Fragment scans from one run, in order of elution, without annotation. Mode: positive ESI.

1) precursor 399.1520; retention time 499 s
135.0199 12
221.1409 19
263.0877 8
300.2077 13
315.1324 9
323.1084 13
341.2276 12
358.2126 10
359.2059 25
359.2178 100

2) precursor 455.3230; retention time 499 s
175.1518 26
265.1923 27
267.0001 30
369.2406 26
415.2200 26
425.3455 31
437.3318 100
437.3505 47
438.2901 26
438.3488 49

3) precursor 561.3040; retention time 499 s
84.0857 56
149.0230 97
213.1349 47
284.1397 83
349.2216 52
363.1637 61
364.1560 50
476.2437 59
516.2327 100
521.2021 61

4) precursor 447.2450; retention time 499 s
257.2034 68
295.1647 100
306.2497 45
322.1316 51
331.1928 59
331.2092 66
349.2115 51
371.2475 47
404.2382 49
404.2551 74

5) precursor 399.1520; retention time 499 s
79.0593 5
181.0625 5
252.1449 12
358.1914 5
358.2155 15
359.1920 6
359.2068 23
359.2224 100
359.2614 7
382.2439 6

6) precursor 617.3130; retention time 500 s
219.1058 63
329.7953 69
349.0948 56
422.0431 65
439.3336 83
513.8381 100
528.2639 56
556.3157 56
576.1057 63
608.9357 63

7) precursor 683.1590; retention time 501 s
330.1347 5
338.1925 3
341.0144 3
502.2427 3
529.6000 3
604.4694 3
608.2739 4
610.2413 3
665.2781 3
683.1677 100

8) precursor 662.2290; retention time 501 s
215.0901 25
215.1016 15
265.1057 100
265.1187 22
413.1353 10
421.1521 12
471.1665 36
617.3593 10
627.2255 18
628.1952 19

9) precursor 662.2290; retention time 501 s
207.0719 26
215.0950 25
225.0968 19
265.1082 100
265.1208 22
266.1143 35
295.0551 10
359.2147 13
471.1718 32
627.2104 29

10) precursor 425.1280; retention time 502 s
80.0542 40
110.0404 100
123.1159 40
204.9918 37
223.1372 42
307.0969 46
343.1341 51
347.2026 37
372.2348 40
385.1301 51

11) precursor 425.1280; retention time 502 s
154.0700 46
219.1432 40
262.1304 40
302.1263 44
326.2556 56
339.1370 55
343.1200 100
343.1432 72
352.9995 44
365.0449 61

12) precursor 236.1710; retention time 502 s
96.0800 28
103.0546 100
105.0689 25
108.9623 26
121.1014 28
137.0088 22
165.0697 27
200.0848 22
221.1076 29
221.1271 79

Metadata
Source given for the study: cover crops
Preparation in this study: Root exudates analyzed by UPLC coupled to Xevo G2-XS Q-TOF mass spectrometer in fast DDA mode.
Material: root exudate
Title: CoverCrop RootExudates LCMS/MS DDA
